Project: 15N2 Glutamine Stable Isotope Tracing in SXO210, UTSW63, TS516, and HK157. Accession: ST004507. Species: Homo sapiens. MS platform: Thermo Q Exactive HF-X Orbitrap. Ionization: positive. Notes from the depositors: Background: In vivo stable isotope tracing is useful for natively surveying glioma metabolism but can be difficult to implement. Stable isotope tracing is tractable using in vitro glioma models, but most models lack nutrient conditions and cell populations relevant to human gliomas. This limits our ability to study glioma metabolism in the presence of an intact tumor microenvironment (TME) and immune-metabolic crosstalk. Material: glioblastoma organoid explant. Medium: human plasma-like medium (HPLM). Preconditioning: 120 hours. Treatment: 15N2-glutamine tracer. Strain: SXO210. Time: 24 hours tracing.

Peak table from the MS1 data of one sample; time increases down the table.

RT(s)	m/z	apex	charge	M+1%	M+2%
754	77.853	3.4e4	-	-	-
756	388.126	4.0e4	-	-	-
757	222.054	6.9e4	-	-	-
757	297.159	3.9e4	-	-	-
757	77.808	3.4e4	-	-	-
757	217.081	3.4e4	-	-	-
758	128.953	3.1e5	-	-	-
758	74.061	5.9e4	-	-	-
758	122.091	4.5e4	-	-	-
758	145.985	4.3e4	-	-	-
758	122.071	4.3e4	-	-	-
758	186.148	3.9e4	-	-	-
758	154.086	3.6e4	-	-	-
758	127.086	3.4e4	-	-	-
759	144.065	5.2e4	-	-	-
761	176.122	1.8e5	-	-	-
761	129.065	1.0e5	-	-	-
761	127.050	7.7e4	-	-	-
761	118.063	6.4e4	-	-	-
761	304.898	5.9e4	-	-	-
761	211.169	4.7e4	-	-	-
761	200.127	4.4e4	-	-	-
761	175.076	4.1e4	-	-	-
761	194.081	3.8e4	-	-	-
763	193.158	3.9e4	-	-	-
763	334.959	3.8e4	-	-	-
763	209.012	3.4e4	-	-	-
764	214.179	8.5e4	-	-	-
764	448.115	8.2e4	-	-	-
764	391.283	5.9e4	-	-	-
764	176.115	5.8e4	-	-	-
764	212.107	4.1e4	-	-	-
764	179.063	4.1e4	-	-	-
764	194.997	4.0e4	-	-	-
764	572.826	3.8e4	-	-	-
764	225.060	3.5e4	-	-	-
764	157.097	3.5e4	-	-	-
765	132.101	3.0e5	-	-	-
765	136.061	2.7e5	-	-	-
765	230.139	1.7e5	-	-	-
765	89.071	1.5e5	-	-	-
765	194.102	1.5e5	-	-	-
765	212.038	1.3e5	-	-	-
765	244.190	1.2e5	-	-	-
765	172.132	1.2e5	-	-	-
765	421.171	1.2e5	-	-	-
765	110.071	1.1e5	-	-	-
765	95.085	1.0e5	-	-	-
765	84.081	9.8e4	-	-	-
765	239.105	9.2e4	-	-	-
765	158.153	8.0e4	-	-	-
765	155.081	8.0e4	-	-	-
765	354.284	6.1e4	-	-	-
765	121.065	5.7e4	-	-	-
765	314.145	4.7e4	-	-	-
765	158.092	4.2e4	-	-	-
765	634.450	4.1e4	-	-	-
765	256.983	3.9e4	-	-	-
765	76.076	3.7e4	-	-	-
765	93.070	3.6e4	-	-	-
765	332.047	3.5e4	-	-	-
765	406.201	3.3e4	-	-	-
765	248.169	3.3e4	-	-	-
765	212.082	3.2e4	-	-	-
766	116.070	2.0e5	-	-	-
766	210.133	8.9e4	-	-	-
766	162.112	8.3e4	-	-	-
766	228.089	8.1e4	-	-	-
766	232.979	7.2e4	-	-	-
766	72.044	6.7e4	-	-	-
766	130.097	5.6e4	-	-	-
766	212.085	4.3e4	-	-	-
766	150.116	4.1e4	-	-	-
766	264.927	4.0e4	-	-	-
766	94.065	3.9e4	-	-	-
766	454.868	3.3e4	-	-	-
766	452.320	3.3e4	-	-	-
768	102.055	8.1e4	-	-	-
768	213.093	4.6e4	-	-	-
768	242.174	4.5e4	-	-	-
768	372.103	4.3e4	-	-	-
770	124.087	5.7e5	-	-	-
770	194.117	2.8e5	-	-	-
770	96.063	1.9e5	1	12	-
770	100.112	1.5e5	-	-	-
770	212.153	1.2e5	-	-	-
770	166.097	9.6e4	-	-	-
770	164.128	8.4e4	-	-	-
770	212.076	5.4e4	-	-	-
770	236.148	4.7e4	-	-	-
770	142.086	4.6e4	-	-	-
770	249.122	4.3e4	-	-	-
771	80.049	1.1e5	-	-	-
771	112.075	6.3e4	-	-	-
771	156.990	3.6e4	-	-	-
772	125.071	3.9e5	-	-	-
772	128.953	3.6e5	-	-	-
772	226.971	1.2e5	-	-	-
772	146.081	8.2e4	-	-	-
772	142.948	6.6e4	-	-	-
772	143.081	5.0e4	-	-	-
772	178.035	4.9e4	-	-	-
772	315.066	4.9e4	-	-	-
772	344.227	4.9e4	-	-	-
772	308.090	4.8e4	-	-	-
772	356.068	4.5e4	-	-	-
772	339.969	4.2e4	-	-	-
772	274.993	3.6e4	-	-	-
772	370.980	3.6e4	-	-	-
772	297.098	3.5e4	-	-	-
773	346.330	2.2e5	1	22	-
773	388.225	1.7e5	1	32	-
773	109.076	1.5e5	-	-	-
773	382.043	9.9e4	-	-	-
773	215.093	6.2e4	-	-	-
773	151.096	5.4e4	-	-	-
773	153.063	4.7e4	-	-	-
773	252.048	4.7e4	-	-	-
773	584.354	4.5e4	-	-	-
774	190.071	5.2e4	-	-	-
775	118.084	1.3e5	-	-	-
775	461.899	3.3e4	-	-	-
776	346.008	5.4e4	-	-	-
778	124.087	4.1e5	-	-	-
778	84.044	1.2e5	-	-	-
778	248.953	7.8e4	-	-	-
778	217.082	5.1e4	-	-	-
778	459.349	4.8e4	-	-	-
778	382.875	4.4e4	-	-	-
778	212.076	3.9e4	-	-	-
778	145.007	3.4e4	-	-	-
779	388.252	4.5e4	-	-	-
779	371.117	4.3e4	-	-	-
779	420.317	4.1e4	-	-	-
779	213.123	4.0e4	-	-	-
779	314.146	3.8e4	-	-	-
779	198.185	3.6e4	-	-	-
779	91.094	3.5e4	-	-	-
779	357.066	3.2e4	-	-	-
780	210.997	2.2e5	-	-	-
780	80.948	5.9e4	-	-	-
780	388.126	5.4e4	-	-	-
780	213.093	4.0e4	-	-	-
780	142.086	3.5e4	-	-	-
780	180.903	3.3e4	-	-	-
780	352.970	3.3e4	-	-	-
781	189.015	7.9e4	-	-	-
781	128.081	7.5e4	-	-	-
781	438.840	5.7e4	-	-	-
781	182.031	5.3e4	-	-	-
781	252.048	3.6e4	-	-	-
781	190.107	3.2e4	-	-	-
782	122.078	1.8e5	-	-	-
785	81.045	8.8e4	-	-	-
785	175.089	5.6e4	-	-	-
785	400.885	5.3e4	-	-	-
785	213.093	4.0e4	-	-	-
785	212.119	3.7e4	-	-	-
785	434.865	3.3e4	-	-	-
786	122.056	1.5e5	-	-	-
786	212.037	1.2e5	-	-	-
786	403.181	7.7e4	-	-	-
786	448.120	5.1e4	-	-	-
786	95.062	4.7e4	-	-	-
786	139.111	3.8e4	-	-	-
787	113.090	1.1e5	-	-	-
787	194.084	9.8e4	-	-	-
787	122.073	8.0e4	-	-	-
787	150.026	7.8e4	-	-	-
787	200.164	7.2e4	-	-	-
787	207.123	6.8e4	-	-	-
787	150.115	6.4e4	-	-	-
787	252.143	6.3e4	-	-	-
787	212.078	5.8e4	-	-	-
787	76.076	4.8e4	-	-	-
787	96.922	4.6e4	-	-	-
787	134.081	3.9e4	-	-	-
787	118.079	3.3e4	-	-	-
788	502.371	1.3e5	-	-	-
788	100.075	9.9e4	-	-	-
788	266.172	7.4e4	-	-	-
788	241.091	3.8e4	-	-	-
788	224.112	3.3e4	-	-	-
789	124.087	4.2e5	-	-	-
789	212.097	3.2e5	-	-	-
789	116.107	4.9e4	-	-	-
789	86.071	4.8e4	-	-	-
789	94.065	4.7e4	-	-	-
789	150.078	3.6e4	-	-	-
789	192.014	3.4e4	-	-	-
790	101.060	4.5e4	-	-	-
790	332.047	4.3e4	-	-	-
790	194.997	3.4e4	-	-	-
792	225.207	9.4e4	-	-	-
792	104.992	6.9e4	-	-	-
792	100.039	4.8e4	-	-	-
792	212.083	4.5e4	-	-	-
792	212.076	3.2e4	-	-	-
793	146.081	9.2e4	-	-	-
793	119.126	7.2e4	-	-	-
